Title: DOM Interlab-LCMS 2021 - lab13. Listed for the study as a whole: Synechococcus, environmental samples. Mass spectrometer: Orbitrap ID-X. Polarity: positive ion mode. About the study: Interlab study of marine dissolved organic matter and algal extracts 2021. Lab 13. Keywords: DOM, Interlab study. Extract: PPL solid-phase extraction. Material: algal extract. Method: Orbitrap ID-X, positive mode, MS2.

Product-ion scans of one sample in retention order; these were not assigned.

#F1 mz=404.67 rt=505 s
136.20: 100
404.67: 50
363.54: 9
173.54: 3
113.21: 3
123.18: 3
121.22: 3
146.85: 2
146.84: 2
103.38: 2
297.36: 2
300.04: 2
137.20: 2
100.25: 2
125.22: 2
82.63: 2
188.64: 2
176.45: 2
109.17: 2
234.80: 2
79.46: 2
144.62: 2
146.83: 2
243.27: 2
114.97: 2
146.86: 1

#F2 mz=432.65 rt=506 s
138.19: 100
168.23: 35
173.54: 34
186.26: 28
144.21: 21
126.18: 19
432.65: 14
136.20: 9
432.74: 5
432.70: 5
98.16: 4
139.20: 4
373.98: 4
288.64: 4
239.83: 4
137.98: 3
127.02: 3
296.29: 3
263.84: 3
83.56: 3
105.76: 3
281.16: 3
137.23: 3
83.67: 3
234.75: 3
140.73: 3
76.16: 3
102.93: 3
281.93: 3

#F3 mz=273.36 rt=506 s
175.19: 100
215.26: 96
187.20: 42
57.09: 28
99.18: 21
173.54: 17
59.11: 15
273.44: 14
117.19: 7
232.40: 6
232.31: 6
95.14: 6
273.47: 5
216.26: 5
273.36: 4
273.45: 4
115.17: 4
107.16: 4
205.23: 4
237.18: 3
77.02: 3
147.81: 3
75.48: 3
60.05: 3
85.27: 3

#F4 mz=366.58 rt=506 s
366.58: 100
212.33: 26
173.54: 13
366.66: 11
134.19: 8
119.18: 5
348.55: 4
101.16: 4
317.45: 4
109.21: 4
325.36: 3
209.99: 3
95.18: 3
307.54: 3
213.33: 3
94.16: 3
153.24: 3
161.91: 3
290.42: 3
331.52: 3
334.33: 3
181.22: 2

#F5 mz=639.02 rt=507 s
639.02: 100
476.81: 77
477.81: 19
173.54: 9
476.77: 4
89.15: 3
339.83: 3
121.47: 3
166.50: 3
156.42: 3
147.19: 3
234.52: 3
184.94: 3
204.16: 3
179.34: 3
531.17: 3
427.62: 2
98.54: 2
173.33: 2
237.37: 2
272.33: 2
267.12: 2
342.64: 2
214.34: 2
638.98: 2

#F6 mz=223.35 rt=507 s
223.44: 100
223.35: 74
114.08: 63
139.25: 41
160.13: 29
132.11: 28
85.11: 28
123.20: 24
155.14: 23
165.25: 22
183.17: 21
142.10: 20
137.23: 15
163.27: 12
95.18: 11
156.13: 10
93.16: 10
205.33: 9
113.08: 8
121.22: 7
73.01: 6
181.30: 6
107.19: 6
159.13: 6
201.17: 6
159.27: 5
179.17: 5
57.00: 5
141.10: 5
177.30: 5
178.13: 4
187.30: 4
135.18: 3
182.17: 2

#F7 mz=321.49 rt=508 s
290.50: 100
321.49: 47
303.46: 29
321.57: 26
321.54: 19
285.43: 15
262.48: 11
304.53: 11
173.54: 10
281.42: 9
151.23: 8
219.35: 8
280.37: 8
146.86: 8
149.21: 8
93.16: 8
243.38: 8
146.85: 7
81.97: 6
196.25: 6

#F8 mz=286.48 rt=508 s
269.44: 100
251.41: 97
233.38: 61
170.29: 50
101.16: 34
107.19: 34
215.36: 29
197.33: 26
268.46: 23
123.24: 23
105.17: 17
129.18: 16
175.29: 13
109.21: 13
173.54: 13
286.50: 11
251.98: 5
70.94: 5

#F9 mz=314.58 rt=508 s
200.36: 100
114.24: 76
274.32: 74
149.21: 67
212.41: 58
182.33: 56
196.21: 45
214.24: 34
200.21: 30
256.29: 25
215.26: 23
259.28: 20
174.17: 19
314.58: 19
173.55: 17
123.20: 16
72.15: 15
95.18: 15
175.19: 13
141.23: 12
81.15: 12
156.14: 11
228.27: 10
241.25: 10
292.35: 10
160.14: 9
109.21: 9
198.23: 9
273.36: 9
105.14: 9
237.28: 8
157.24: 8
100.21: 7
282.32: 7
187.20: 7
242.26: 7

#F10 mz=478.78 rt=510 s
136.20: 100
478.78: 85
173.54: 23
173.55: 8
68.58: 5
330.66: 5
112.48: 5
451.79: 5
92.38: 5
147.26: 5
391.03: 5
92.84: 5
449.61: 5
163.94: 4
124.95: 4
235.67: 4
101.77: 4
124.71: 4
130.57: 4
109.80: 4

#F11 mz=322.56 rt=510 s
322.56: 100
290.50: 24
291.50: 2
262.48: 2

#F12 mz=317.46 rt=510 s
257.38: 100
229.36: 18
285.41: 16
317.54: 15
317.46: 13
99.14: 8
258.39: 8
173.55: 5
203.31: 4
173.54: 3
95.18: 3
317.57: 3
167.27: 2
212.32: 2
175.29: 2
257.35: 2
209.09: 2
121.09: 2
253.12: 1
78.00: 1

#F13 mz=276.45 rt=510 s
245.38: 100
227.35: 56
191.30: 33
163.27: 28
209.32: 28
121.22: 27
181.30: 24
111.15: 15
259.41: 14
276.47: 12
241.38: 12
135.25: 11
139.25: 11
185.30: 9
145.24: 9
93.16: 7
115.15: 5
146.85: 2
146.84: 2
146.86: 2
175.89: 1
194.12: 1
97.88: 1

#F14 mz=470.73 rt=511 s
409.63: 100
318.47: 93
258.39: 69
317.46: 54
454.69: 44
257.38: 43
286.41: 41
426.67: 28
285.41: 23
394.61: 14
422.63: 14
319.47: 13
173.55: 12
173.54: 12
410.63: 11
455.70: 10
408.62: 9
377.57: 9
78.28: 7
158.80: 6

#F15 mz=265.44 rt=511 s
265.44: 100
247.41: 49
161.26: 45
135.25: 37
173.55: 36
133.23: 32
265.49: 32
177.30: 30
81.15: 28
153.28: 27
143.23: 26
159.27: 26
107.19: 23
265.41: 22
109.21: 21
105.17: 20
194.98: 6

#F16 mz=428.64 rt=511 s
428.64: 100
366.53: 66
173.54: 22
383.58: 19
411.60: 15
355.52: 13
317.46: 13
367.54: 11
379.54: 8
412.60: 8
285.40: 7
423.74: 6
101.16: 6
129.18: 6
127.20: 6
111.15: 6
183.28: 6
217.24: 5
111.00: 5
83.11: 5
95.97: 4

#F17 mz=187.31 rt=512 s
88.11: 100
187.31: 46
83.17: 28
55.11: 15
173.54: 5
120.09: 3
142.21: 3
60.05: 2
105.15: 2
119.09: 2
67.12: 2
146.21: 2
163.71: 2
52.50: 2
187.26: 2
123.20: 1
129.43: 1
102.92: 1

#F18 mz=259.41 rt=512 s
245.38: 100
121.22: 50
163.27: 30
227.35: 26
139.25: 20
135.25: 15
93.16: 14
145.25: 14
181.30: 12
191.30: 11
79.13: 11
81.15: 11
185.30: 11
107.19: 8
149.24: 8
95.18: 7
89.11: 2
55.07: 1

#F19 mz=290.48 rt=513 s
290.50: 100
194.35: 25
222.38: 25
232.31: 16
109.21: 16
290.54: 15
191.30: 13
240.41: 11
181.30: 10
149.24: 9
273.46: 9
249.39: 9
272.47: 9
245.38: 9
146.86: 8
146.85: 8
173.54: 8
125.22: 8
267.32: 7
146.84: 6
146.96: 5
146.83: 5
204.19: 4

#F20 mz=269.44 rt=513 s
251.41: 100
233.38: 95
107.19: 75
101.16: 71
197.33: 55
215.36: 49
173.30: 38
133.23: 31
105.17: 30
123.24: 29
95.18: 26
129.18: 26
111.19: 25
175.29: 25
269.44: 23
139.21: 22

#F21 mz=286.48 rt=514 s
269.44: 100
251.41: 93
233.38: 61
245.38: 39
107.19: 30
101.16: 30
215.36: 28
197.33: 28
123.24: 19
173.30: 19
129.18: 16
105.17: 15
286.50: 14
139.21: 12
121.22: 12
127.20: 11

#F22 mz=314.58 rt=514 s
128.27: 100
186.33: 23
168.31: 12
149.21: 10
314.58: 9
69.14: 5
129.27: 3
173.54: 3
279.51: 2
170.25: 2
105.14: 2
81.15: 1
173.55: 1
314.56: 1
109.21: 1
170.29: 1
83.17: 1

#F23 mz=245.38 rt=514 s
121.22: 100
245.38: 99
163.27: 52
139.25: 49
227.35: 49
93.16: 37
79.13: 31
135.25: 30
145.25: 22
81.15: 21
181.30: 18
95.18: 17
119.20: 16
69.14: 16
107.19: 15
185.30: 14
177.15: 8
115.09: 5
89.11: 5
55.07: 3
69.10: 3
71.08: 3
133.11: 2
61.09: 2
97.06: 2

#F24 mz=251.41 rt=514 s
251.41: 100
59.11: 59
233.38: 29
107.19: 22
173.54: 21
105.17: 18
95.18: 18
101.16: 17
215.36: 17
173.30: 16
139.21: 15
197.33: 13
55.11: 13
145.24: 10
129.18: 10
119.20: 10
160.84: 6
244.16: 6
68.92: 5

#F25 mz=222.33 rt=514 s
222.33: 100
58.12: 45
119.17: 41
178.30: 37
135.18: 26
91.14: 24
163.20: 22
112.08: 19
222.37: 19
222.43: 16
140.10: 14
222.41: 13
59.13: 10
173.54: 9
181.30: 6
130.11: 6
158.13: 6
118.16: 5
113.08: 5
107.16: 5
141.10: 4
163.24: 4
181.17: 4
176.32: 4
181.27: 4
89.29: 4
182.07: 3
123.89: 3
85.12: 3

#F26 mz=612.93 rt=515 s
415.64: 100
245.38: 81
227.35: 57
416.65: 37
189.30: 25
173.54: 13
259.41: 13
231.35: 13
173.55: 12
125.22: 11
246.39: 10
97.20: 8
516.39: 7
111.19: 6
171.13: 6
228.36: 6
224.77: 6
225.20: 6
83.17: 6
85.83: 6
571.81: 6
393.43: 5
550.44: 5
401.34: 5
118.09: 5

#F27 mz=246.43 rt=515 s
246.43: 100
246.49: 94
246.39: 47
122.23: 31
177.15: 27
173.54: 22
246.47: 22
228.36: 22
164.28: 20
140.25: 17
115.09: 12
88.16: 11
121.22: 10
93.16: 10
139.25: 9
228.46: 8
173.54: 8
69.14: 7
136.08: 6
79.90: 5
97.06: 5
78.98: 4

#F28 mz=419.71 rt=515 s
419.71: 100
123.18: 64
173.54: 36
149.17: 32
71.16: 22
419.66: 21
125.22: 17
419.62: 15
97.20: 15
85.19: 13
402.62: 10
109.21: 8
152.21: 7
129.18: 7
107.19: 7
111.15: 7
189.30: 7
108.19: 6
202.32: 6
284.13: 6
270.87: 6
142.14: 5
90.00: 5

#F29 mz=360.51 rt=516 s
300.43: 100
342.48: 58
360.61: 32
271.41: 19
301.44: 17
360.55: 15
360.57: 14
273.39: 14
360.51: 13
173.54: 13
173.55: 13
163.24: 10
269.39: 10
343.49: 9
229.36: 8
314.46: 8
102.10: 7
133.93: 7
155.07: 6
173.85: 6
171.81: 6
98.13: 6
115.97: 6

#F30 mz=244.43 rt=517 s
226.40: 100
180.35: 30
244.45: 21
121.22: 19
208.38: 19
163.31: 19
95.18: 18
81.15: 17
83.17: 14
173.54: 12
107.19: 11
93.16: 11
69.14: 11
55.11: 10
181.34: 9
139.25: 9
56.97: 2
233.19: 2
114.96: 2
112.96: 2

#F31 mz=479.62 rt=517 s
293.31: 100
479.62: 57
311.34: 30
189.17: 16
479.74: 14
334.38: 14
294.32: 13
248.21: 10
479.70: 9
146.85: 9
166.05: 9
173.54: 8
479.77: 7
146.84: 7
137.18: 7
266.24: 6
146.86: 6
173.54: 6
116.19: 5
315.10: 5
307.99: 5
171.85: 5
245.42: 5
201.19: 5
83.96: 4
158.30: 4
69.93: 4

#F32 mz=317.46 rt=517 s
229.36: 100
257.38: 63
289.44: 51
271.41: 43
299.44: 34
317.46: 21
173.55: 17
317.54: 12
152.22: 9
230.37: 8
255.40: 6
317.57: 6
290.45: 6
277.17: 4
85.15: 4
76.59: 4
258.39: 4
254.13: 4
134.99: 3
152.15: 3
192.92: 3
124.94: 3

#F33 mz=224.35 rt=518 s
224.35: 100
93.16: 61
114.08: 56
165.22: 39
132.11: 26
160.13: 26
121.18: 24
155.14: 23
183.17: 21
142.10: 19
79.13: 18
58.12: 13
91.14: 12
60.14: 8
95.14: 6
73.01: 5
156.13: 5
119.17: 5
57.00: 4
201.17: 4
173.54: 3
179.17: 3
91.04: 2
178.13: 2
105.15: 2
89.15: 2
133.09: 2
175.17: 2
165.21: 2
103.16: 1
224.44: 1
115.06: 1
224.39: 1
184.17: 1
138.10: 1
119.06: 1

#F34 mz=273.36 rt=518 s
215.26: 100
175.19: 92
187.20: 72
273.36: 18
273.44: 15
115.17: 12
117.19: 9
205.23: 7
99.08: 7
107.16: 7
173.55: 5
197.23: 5
223.35: 5
146.85: 5
205.33: 5
91.14: 5
273.42: 5
241.38: 4
146.84: 4
173.54: 4
217.72: 4
121.22: 4
240.51: 4
159.27: 3
266.18: 3
139.99: 3
58.05: 3
146.86: 3

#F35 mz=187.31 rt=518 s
88.11: 100
187.31: 48
83.17: 28
55.11: 17
105.15: 4
142.21: 2
60.05: 1

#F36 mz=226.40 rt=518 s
226.40: 100
118.10: 70
180.35: 70
83.17: 42
163.31: 37
162.13: 35
81.15: 34
95.18: 31
55.11: 31
69.14: 28
117.09: 27
208.38: 27
107.19: 23
121.22: 22
97.20: 21
93.16: 20
57.13: 20
141.14: 19
226.38: 18
85.04: 17
79.13: 16
144.10: 12
140.13: 11
100.07: 11
99.06: 10
185.17: 8
162.17: 8
144.14: 5
55.07: 5
110.14: 5
146.85: 4
76.02: 4
119.10: 4

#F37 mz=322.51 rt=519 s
322.51: 100
322.56: 44
100.21: 44
195.28: 23
173.54: 7
290.50: 6
222.41: 4
281.41: 3
304.53: 2
83.17: 2
322.59: 2
196.29: 2
101.22: 2
81.15: 1
275.13: 1
85.15: 1
322.60: 1
256.83: 1
110.02: 1
236.11: 1
67.09: 1
81.96: 1

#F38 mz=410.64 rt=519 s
184.26: 100
104.21: 73
410.64: 45
173.54: 16
227.39: 16
86.18: 13
392.61: 6
410.67: 4
258.37: 4
105.21: 4
347.40: 3
69.14: 3
140.16: 3
111.39: 3
70.88: 3
133.23: 3
125.22: 3
204.09: 3
77.87: 3
65.20: 3
141.49: 3
92.67: 3
136.06: 3
166.10: 3
140.17: 3
130.17: 3
147.20: 2

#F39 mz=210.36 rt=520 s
210.36: 100
109.21: 34
84.13: 13
129.08: 5
115.09: 5
168.30: 4
138.12: 3
69.14: 3
125.21: 3
170.15: 3
67.12: 3
173.54: 2
124.20: 2
147.11: 2
146.17: 2
127.24: 2
110.21: 1
152.26: 1
81.15: 1
210.32: 1
169.21: 1
55.99: 1
110.17: 1
194.88: 1
123.03: 1
97.06: 1

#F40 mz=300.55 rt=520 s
172.30: 100
140.25: 27
95.18: 12
300.55: 6
97.20: 6
287.39: 4
173.31: 3
213.31: 2
123.20: 2
122.22: 2
112.22: 2
241.34: 1
300.49: 1
282.47: 1
81.15: 1
128.27: 1
